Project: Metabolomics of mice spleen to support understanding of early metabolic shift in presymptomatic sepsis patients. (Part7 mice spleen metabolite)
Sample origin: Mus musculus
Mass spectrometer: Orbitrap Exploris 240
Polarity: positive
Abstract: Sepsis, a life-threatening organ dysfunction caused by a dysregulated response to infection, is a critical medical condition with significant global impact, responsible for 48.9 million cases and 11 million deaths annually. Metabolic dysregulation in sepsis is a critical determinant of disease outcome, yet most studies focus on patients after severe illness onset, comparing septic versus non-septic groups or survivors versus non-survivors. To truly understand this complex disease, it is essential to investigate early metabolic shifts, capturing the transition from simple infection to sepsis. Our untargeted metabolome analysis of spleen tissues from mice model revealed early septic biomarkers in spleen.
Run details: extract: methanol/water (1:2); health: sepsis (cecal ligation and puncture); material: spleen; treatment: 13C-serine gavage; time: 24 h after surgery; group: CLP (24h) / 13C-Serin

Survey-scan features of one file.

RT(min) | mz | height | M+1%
6.95 | 498.804 | 3.4e5 | 80
6.95 | 877.978 | 3.3e5 | -
6.96 | 608.124 | 3.1e6 | -
6.96 | 750.862 | 3.0e6 | 92
6.96 | 607.722 | 2.8e6 | -
6.96 | 765.147 | 1.7e6 | 52
6.96 | 608.324 | 1.6e6 | -
6.96 | 500.910 | 1.4e6 | 71
6.96 | 765.397 | 1.4e6 | -
6.96 | 84.407 | 1.1e6 | -
6.96 | 608.525 | 1.0e6 | -
6.96 | 628.326 | 9.0e5 | -
6.96 | 773.131 | 9.0e5 | -
6.96 | 764.896 | 8.8e5 | 45
6.96 | 614.142 | 8.1e5 | -
6.96 | 628.126 | 8.1e5 | -
6.96 | 627.925 | 7.2e5 | -
6.96 | 84.379 | 6.6e5 | -
6.96 | 379.249 | 6.5e5 | -
6.96 | 773.382 | 6.5e5 | -
6.96 | 227.175 | 5.0e5 | -
6.96 | 294.179 | 4.3e5 | -
6.96 | 829.896 | 4.1e5 | 97
6.96 | 511.786 | 4.0e5 | -
6.96 | 798.383 | 3.9e5 | -
6.96 | 790.400 | 3.7e5 | 67
6.96 | 740.464 | 3.6e5 | -
6.96 | 614.342 | 3.5e5 | -
6.96 | 790.649 | 3.4e5 | -
6.96 | 628.526 | 3.4e5 | -
6.97 | 301.152 | 2.2e6 | -
6.97 | 529.921 | 2.2e6 | 82
6.97 | 180.102 | 1.2e6 | -
6.97 | 805.369 | 6.4e5 | 87
6.97 | 115.075 | 2.9e5 | -
6.98 | 536.337 | 3.2e6 | 52
6.98 | 247.111 | 3.1e6 | -
6.98 | 713.127 | 2.6e6 | -
6.98 | 713.378 | 2.5e6 | -
6.98 | 712.876 | 1.7e6 | 38
6.98 | 713.628 | 9.9e5 | -
6.98 | 682.336 | 7.2e5 | 96
6.98 | 570.903 | 7.1e5 | -
6.98 | 570.703 | 6.6e5 | -
6.98 | 933.522 | 6.4e5 | -
6.98 | 933.405 | 5.6e5 | -
6.98 | 933.640 | 3.4e5 | -
6.98 | 950.836 | 3.0e5 | -
6.99 | 777.411 | 2.9e6 | 48
6.99 | 777.662 | 2.5e6 | -
6.99 | 763.422 | 1.7e6 | 59
6.99 | 777.160 | 1.5e6 | 40
6.99 | 610.938 | 1.4e6 | -
6.99 | 611.139 | 1.2e6 | -
6.99 | 763.171 | 1.2e6 | 126
6.99 | 500.344 | 1.2e6 | -
6.99 | 311.142 | 1.1e6 | -
6.99 | 622.331 | 8.7e5 | -
6.99 | 401.262 | 7.5e5 | -
6.99 | 611.340 | 6.6e5 | -
6.99 | 610.738 | 6.2e5 | -
6.99 | 933.464 | 5.9e5 | -
6.99 | 622.130 | 5.6e5 | -
6.99 | 231.170 | 5.5e5 | -
6.99 | 621.930 | 4.8e5 | -
6.99 | 622.531 | 4.4e5 | -
6.99 | 933.170 | 3.6e5 | -
6.99 | 678.867 | 3.5e5 | -
6.99 | 436.209 | 3.1e5 | -
7.00 | 802.664 | 3.2e6 | 51
7.00 | 802.416 | 1.4e6 | 155
7.00 | 382.210 | 1.4e6 | -
7.00 | 320.207 | 1.3e6 | -
7.00 | 642.332 | 9.9e5 | -
7.00 | 185.165 | 8.5e5 | -
7.00 | 642.533 | 8.4e5 | -
7.00 | 758.371 | 5.4e5 | -
7.00 | 753.409 | 5.3e5 | -
7.00 | 642.133 | 4.2e5 | -
7.00 | 886.464 | 4.1e5 | -
7.00 | 730.881 | 2.9e5 | -
7.01 | 113.060 | 1.5e6 | -
7.01 | 801.385 | 1.3e6 | 99
7.01 | 352.166 | 1.1e6 | -
7.01 | 423.275 | 9.1e5 | -
7.01 | 219.123 | 9.1e5 | -
7.01 | 736.396 | 9.0e5 | 115
7.01 | 81.874 | 7.0e5 | -
7.01 | 783.470 | 5.8e5 | 134
7.01 | 590.977 | 5.6e5 | 112
7.01 | 81.929 | 5.4e5 | -
7.01 | 277.128 | 4.3e5 | -
7.01 | 534.592 | 3.9e5 | 92
7.01 | 514.371 | 3.8e5 | -
7.02 | 318.181 | 1.8e6 | -
7.02 | 733.213 | 1.0e6 | -
7.02 | 772.382 | 1.0e6 | 112
7.02 | 704.338 | 7.9e5 | 92
7.02 | 727.754 | 5.2e5 | 102
7.02 | 77.039 | 4.9e5 | -
7.02 | 819.423 | 3.9e5 | -
7.02 | 720.810 | 3.5e5 | 124
7.02 | 819.823 | 3.4e5 | -
7.04 | 659.551 | 3.1e6 | -
7.04 | 747.856 | 3.0e6 | 87
7.04 | 659.751 | 2.2e6 | -
7.04 | 659.150 | 1.9e6 | -
7.04 | 747.420 | 1.6e6 | -
7.04 | 778.766 | 1.6e6 | 83
7.04 | 747.220 | 1.5e6 | -
7.04 | 763.823 | 1.3e6 | 74
7.04 | 829.431 | 1.1e6 | 71
7.04 | 659.952 | 1.1e6 | -
7.04 | 733.012 | 9.9e5 | -
7.04 | 747.620 | 9.3e5 | -
7.04 | 733.415 | 7.9e5 | -
7.04 | 747.019 | 7.6e5 | 52
7.04 | 829.180 | 6.4e5 | 135
7.04 | 774.815 | 6.3e5 | 73
7.04 | 768.086 | 6.2e5 | -
7.04 | 837.665 | 6.2e5 | -
7.04 | 346.234 | 5.8e5 | -
7.04 | 549.793 | 5.7e5 | -
7.04 | 81.986 | 5.7e5 | -
7.04 | 934.021 | 5.3e5 | -
7.04 | 837.415 | 5.0e5 | 67
7.04 | 747.820 | 4.5e5 | -
7.04 | 916.265 | 4.5e5 | -
7.04 | 91.549 | 4.2e5 | -
7.04 | 733.815 | 4.2e5 | -
7.04 | 763.321 | 3.7e5 | -
7.04 | 522.832 | 3.0e5 | -
7.05 | 445.288 | 1.1e6 | -
7.05 | 479.229 | 8.3e5 | 26
7.05 | 299.140 | 8.1e5 | -
7.05 | 378.239 | 7.9e5 | -
7.05 | 276.126 | 7.3e5 | -
7.05 | 967.517 | 7.0e5 | -
7.05 | 376.224 | 4.9e5 | -
7.05 | 758.845 | 4.7e5 | 101
7.05 | 768.420 | 4.3e5 | -
7.05 | 670.135 | 3.6e5 | -
7.05 | 69.070 | 3.5e5 | -
7.06 | 342.239 | 1.1e6 | -
7.06 | 203.121 | 6.3e5 | -
7.06 | 111.117 | 5.0e5 | -
7.06 | 967.266 | 4.5e5 | -
7.06 | 730.784 | 3.9e5 | -
7.06 | 213.110 | 3.8e5 | -
7.06 | 141.091 | 3.1e5 | -
7.07 | 630.929 | 2.6e6 | -
7.07 | 631.129 | 2.4e6 | -
7.07 | 630.728 | 1.4e6 | -
7.07 | 631.330 | 1.2e6 | -
7.07 | 467.301 | 9.1e5 | -
7.07 | 793.904 | 4.5e5 | -
7.07 | 325.222 | 3.4e5 | -
7.08 | 766.057 | 1.7e6 | -
7.08 | 311.142 | 1.5e6 | -
7.08 | 765.890 | 1.4e6 | 111
7.08 | 919.067 | 1.4e6 | -
7.08 | 919.267 | 1.2e6 | -
7.08 | 918.867 | 1.1e6 | -
7.08 | 881.979 | 9.6e5 | 97
7.08 | 766.391 | 9.5e5 | -
7.08 | 919.467 | 7.4e5 | -
7.08 | 631.530 | 7.4e5 | -
7.08 | 751.552 | 6.9e5 | -
7.08 | 919.668 | 6.0e5 | -
7.08 | 765.723 | 5.6e5 | -
7.08 | 595.649 | 5.5e5 | 106
7.08 | 901.659 | 5.2e5 | -
7.08 | 751.886 | 4.6e5 | -
7.08 | 918.665 | 4.5e5 | -
7.08 | 751.385 | 4.4e5 | 115
7.08 | 901.460 | 4.4e5 | -
7.08 | 901.862 | 4.3e5 | -
7.08 | 902.062 | 3.3e5 | -
7.09 | 846.167 | 3.1e6 | 22
7.09 | 846.067 | 3.0e6 | 12
7.09 | 769.243 | 2.8e6 | -
7.09 | 769.152 | 2.8e6 | 28
7.09 | 769.061 | 2.8e6 | 16
7.09 | 845.966 | 2.5e6 | 10
7.09 | 770.517 | 2.2e6 | -
7.09 | 770.426 | 2.2e6 | 19
7.09 | 769.334 | 2.2e6 | -
7.09 | 845.867 | 2.1e6 | 65
7.09 | 770.335 | 1.9e6 | 50
7.09 | 443.323 | 1.9e6 | -
7.09 | 769.425 | 1.8e6 | -
7.09 | 768.971 | 1.8e6 | 26
7.09 | 770.608 | 1.7e6 | -
7.09 | 705.140 | 1.4e6 | 49
7.09 | 845.766 | 1.4e6 | 127
7.09 | 705.224 | 1.4e6 | 56
7.09 | 769.517 | 1.3e6 | -
7.09 | 769.607 | 1.2e6 | -
7.09 | 847.368 | 1.1e6 | 39
7.09 | 705.057 | 1.1e6 | 82
7.09 | 706.392 | 1.0e6 | -
7.09 | 846.468 | 1.0e6 | -
7.09 | 770.791 | 9.8e5 | -
7.09 | 704.973 | 9.7e5 | 149
7.09 | 770.882 | 9.6e5 | -
7.09 | 484.313 | 9.1e5 | -
7.09 | 939.850 | 9.0e5 | -
7.09 | 706.475 | 9.0e5 | -
7.09 | 706.559 | 8.9e5 | -
7.09 | 489.315 | 8.8e5 | 51
7.09 | 706.309 | 8.1e5 | 93
7.09 | 818.947 | 7.9e5 | 61
7.09 | 939.739 | 7.9e5 | 134
7.09 | 777.897 | 6.6e5 | 93
7.09 | 465.305 | 6.5e5 | -
7.09 | 846.568 | 6.5e5 | 55
7.09 | 941.520 | 6.4e5 | -
7.09 | 769.789 | 6.3e5 | -
7.09 | 940.184 | 6.3e5 | -
7.09 | 705.557 | 6.2e5 | 64
7.09 | 705.474 | 5.6e5 | -
7.09 | 845.666 | 5.4e5 | -
7.09 | 819.249 | 5.3e5 | -
7.09 | 506.295 | 5.1e5 | -
7.09 | 939.627 | 4.7e5 | 214
7.09 | 774.147 | 4.5e5 | -
7.09 | 706.809 | 4.4e5 | -
7.09 | 708.306 | 4.2e5 | -
7.09 | 772.607 | 4.0e5 | -
7.09 | 851.259 | 3.9e5 | -
7.09 | 706.890 | 3.9e5 | -
7.09 | 744.770 | 3.8e5 | -
7.09 | 774.053 | 3.8e5 | -
7.09 | 933.275 | 3.7e5 | -
7.09 | 851.460 | 3.7e5 | -
7.09 | 707.056 | 3.6e5 | -
7.09 | 380.252 | 3.6e5 | -
7.09 | 775.418 | 3.6e5 | -
7.09 | 772.515 | 3.4e5 | -
7.09 | 941.408 | 3.0e5 | -
7.10 | 578.298 | 1.5e6 | 34
7.10 | 600.280 | 1.5e6 | 31
7.10 | 770.699 | 1.5e6 | -
7.10 | 847.268 | 1.0e6 | 90
7.10 | 847.568 | 9.8e5 | 61
7.10 | 847.468 | 9.4e5 | 38
7.10 | 86.096 | 9.3e5 | -
7.10 | 358.270 | 9.2e5 | -
7.10 | 517.396 | 9.0e5 | 27
7.10 | 806.419 | 8.3e5 | -
7.10 | 819.148 | 8.3e5 | -
7.10 | 768.879 | 7.9e5 | 46
7.10 | 806.167 | 7.5e5 | 88
7.10 | 771.243 | 7.4e5 | -
7.10 | 88.022 | 7.4e5 | -
7.10 | 769.696 | 7.2e5 | -
7.10 | 819.047 | 7.0e5 | -
7.10 | 805.918 | 5.1e5 | -
7.10 | 777.730 | 4.8e5 | 146
7.10 | 846.668 | 4.7e5 | 146
7.10 | 708.140 | 4.6e5 | -
7.10 | 645.136 | 4.1e5 | -
7.10 | 645.336 | 3.9e5 | -
7.10 | 708.224 | 3.8e5 | -
7.10 | 774.329 | 3.7e5 | -
7.10 | 818.847 | 3.7e5 | 153
7.10 | 933.473 | 3.6e5 | -
7.10 | 774.418 | 3.6e5 | -
7.10 | 910.054 | 3.5e5 | -
7.10 | 710.720 | 3.2e5 | -
7.10 | 775.691 | 3.0e5 | -
7.10 | 775.510 | 3.0e5 | -
7.10 | 852.757 | 2.8e5 | -
7.11 | 511.328 | 8.1e5 | 58
7.11 | 721.424 | 7.8e5 | 94
7.11 | 779.411 | 3.7e5 | -
7.12 | 344.255 | 2.8e6 | -
7.12 | 241.204 | 2.1e6 | 32
7.12 | 682.757 | 9.1e5 | -
7.12 | 366.236 | 9.0e5 | -
7.12 | 682.156 | 7.0e5 | -
7.12 | 297.158 | 3.8e5 | -
7.13 | 627.688 | 2.8e6 | 109
7.13 | 159.065 | 2.4e6 | -
7.13 | 852.442 | 1.8e6 | 67
7.13 | 682.356 | 1.4e6 | -
7.13 | 682.557 | 1.4e6 | -
7.13 | 593.328 | 1.4e6 | -
7.13 | 533.341 | 8.8e5 | 56
7.13 | 815.021 | 5.1e5 | -
7.13 | 682.958 | 4.7e5 | -
7.13 | 475.292 | 3.9e5 | -
7.13 | 798.198 | 3.0e5 | -
7.15 | 922.470 | 1.0e6 | -
7.15 | 219.138 | 7.6e5 | -
7.15 | 555.354 | 7.4e5 | 66
7.15 | 780.442 | 6.9e5 | 61
7.15 | 229.143 | 6.1e5 | -
7.15 | 69.045 | 5.8e5 | -
7.15 | 335.134 | 5.1e5 | -
7.15 | 301.162 | 4.5e5 | -
7.15 | 373.090 | 4.3e5 | -
7.15 | 794.696 | 3.3e5 | -
7.15 | 777.215 | 3.1e5 | -
7.15 | 772.057 | 2.8e5 | -
7.16 | 768.226 | 2.8e6 | 131
7.16 | 921.870 | 2.7e6 | -
7.16 | 922.070 | 2.5e6 | -
7.16 | 768.727 | 2.5e6 | -
7.16 | 921.669 | 2.3e6 | 18
7.16 | 753.888 | 1.6e6 | -
7.16 | 922.271 | 1.4e6 | -
7.16 | 768.058 | 1.4e6 | -
7.16 | 904.664 | 1.3e6 | -
7.16 | 753.720 | 1.2e6 | 109
7.16 | 904.463 | 1.1e6 | -
7.16 | 904.263 | 1.1e6 | -
7.16 | 229.227 | 1.0e6 | -
7.16 | 754.222 | 1.0e6 | -
7.16 | 921.469 | 9.1e5 | -
7.16 | 697.898 | 9.0e5 | 44
7.16 | 552.843 | 8.0e5 | 64
7.16 | 904.865 | 7.2e5 | -
7.16 | 697.648 | 6.5e5 | 116
7.16 | 780.190 | 5.3e5 | 118
7.16 | 366.176 | 5.2e5 | -
7.16 | 780.231 | 5.1e5 | 63
7.16 | 753.553 | 4.7e5 | 50
7.16 | 905.065 | 4.5e5 | -
7.16 | 794.947 | 4.4e5 | -
7.16 | 658.623 | 4.0e5 | -
7.16 | 658.769 | 3.4e5 | -
7.16 | 930.195 | 3.4e5 | -
7.16 | 241.141 | 3.2e5 | -
7.17 | 354.179 | 1.1e6 | -
7.17 | 536.342 | 8.6e5 | -
7.17 | 577.367 | 7.3e5 | 56
7.17 | 374.229 | 6.4e5 | -
7.17 | 780.064 | 5.6e5 | 93
7.17 | 107.085 | 4.6e5 | -
7.17 | 830.456 | 3.9e5 | -
7.17 | 780.568 | 3.6e5 | -
7.17 | 321.131 | 3.2e5 | -
7.17 | 936.077 | 3.1e5 | -
7.17 | 936.279 | 3.0e5 | -
7.17 | 659.382 | 2.9e5 | -
7.18 | 811.249 | 1.3e6 | -
7.18 | 973.497 | 9.4e5 | -
7.18 | 973.297 | 9.3e5 | -
7.18 | 811.082 | 9.0e5 | 112
7.18 | 695.501 | 8.9e5 | -
7.18 | 811.584 | 8.0e5 | -
7.18 | 973.698 | 7.5e5 | -
7.18 | 695.643 | 7.5e5 | -
7.18 | 973.097 | 7.0e5 | -
7.18 | 695.787 | 6.4e5 | -
7.18 | 378.239 | 6.0e5 | -
7.18 | 695.356 | 5.8e5 | -
7.18 | 599.380 | 5.4e5 | -
7.18 | 223.130 | 4.3e5 | -
7.18 | 830.255 | 4.0e5 | -
7.18 | 810.916 | 3.8e5 | 67
7.18 | 955.890 | 3.6e5 | -
7.18 | 796.576 | 3.3e5 | -
7.18 | 830.557 | 3.3e5 | -
7.18 | 632.361 | 3.3e5 | -
7.18 | 163.075 | 3.0e5 | -
7.19 | 805.683 | 1.1e6 | 74
7.19 | 805.433 | 6.3e5 | 139
7.19 | 644.948 | 5.5e5 | -
7.19 | 644.547 | 3.1e5 | -
7.20 | 644.748 | 5.2e5 | -
7.20 | 621.393 | 4.0e5 | 71
7.20 | 726.095 | 3.6e5 | -
7.21 | 251.185 | 2.2e6 | 15
7.21 | 782.422 | 1.2e6 | 121
7.21 | 472.302 | 6.5e5 | 65
7.21 | 643.406 | 3.6e5 | -
7.21 | 117.091 | 3.3e5 | -
7.22 | 331.142 | 1.1e6 | -
7.22 | 273.167 | 5.0e5 | -
7.23 | 637.429 | 4.0e5 | -
7.23 | 810.419 | 3.9e5 | -
7.25 | 332.197 | 2.1e6 | -
7.25 | 327.170 | 1.4e6 | -
7.25 | 155.047 | 1.4e6 | -
7.25 | 177.112 | 1.3e6 | -
7.25 | 103.039 | 1.1e6 | -
7.25 | 199.094 | 1.1e6 | -
7.25 | 101.060 | 4.6e5 | -
7.25 | 167.107 | 3.6e5 | -
7.26 | 366.181 | 4.4e5 | -
7.26 | 392.255 | 2.9e5 | -
7.27 | 179.107 | 1.0e6 | -
7.27 | 664.030 | 9.3e5 | 109
7.27 | 635.411 | 8.3e5 | -
7.27 | 753.403 | 3.5e5 | -
7.27 | 781.402 | 3.2e5 | -
7.28 | 88.022 | 1.0e6 | -
7.28 | 151.112 | 7.6e5 | -
